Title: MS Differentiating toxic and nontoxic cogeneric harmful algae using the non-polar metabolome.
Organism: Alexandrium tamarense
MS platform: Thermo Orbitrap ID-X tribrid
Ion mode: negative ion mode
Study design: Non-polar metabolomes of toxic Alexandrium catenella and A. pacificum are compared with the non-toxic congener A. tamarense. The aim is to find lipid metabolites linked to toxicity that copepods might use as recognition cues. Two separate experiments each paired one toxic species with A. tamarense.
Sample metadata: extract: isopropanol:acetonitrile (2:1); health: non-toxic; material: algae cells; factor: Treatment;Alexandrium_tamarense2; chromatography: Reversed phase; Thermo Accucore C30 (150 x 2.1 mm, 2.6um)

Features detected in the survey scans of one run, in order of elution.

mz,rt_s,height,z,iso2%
579.535,207,2.2e5,1,-
197.808,207,2.0e5,-,-
769.562,207,1.7e5,-,-
195.811,207,1.6e5,-,-
868.595,207,1.2e5,1,-
609.546,207,1.2e5,-,-
635.489,207,1.1e5,-,-
509.495,207,1.1e5,-,-
583.413,207,1.1e5,-,-
199.805,207,1.0e5,-,-
200.859,207,1.0e5,-,-
869.542,208,4.6e5,1,-
697.449,208,3.9e5,1,-
577.520,208,3.3e5,1,-
686.500,208,2.0e5,1,-
792.527,208,1.8e5,1,-
173.436,208,1.7e5,-,-
1079.287,208,1.6e5,1,-
696.453,208,1.5e5,-,-
1015.530,208,1.5e5,1,-
621.546,208,1.4e5,-,-
710.477,208,1.4e5,-,-
593.478,208,1.1e5,-,-
1380.937,208,1.1e5,-,-
653.442,208,1.0e5,-,-
1632.006,208,3.8e5,1,52
677.442,208,2.7e5,1,28
650.500,208,2.0e5,1,-
1621.064,208,9.9e4,-,-
1618.055,209,2.5e5,1,-
1614.029,209,1.3e5,1,-
640.461,209,3.2e5,-,-
1553.956,209,2.7e5,1,46
721.449,209,2.4e5,1,-
809.490,209,1.6e5,-,-
866.411,209,1.5e5,-,-
1145.682,209,1.5e5,1,-
673.468,209,1.5e5,-,-
889.616,209,1.4e5,-,-
730.475,210,3.9e5,1,-
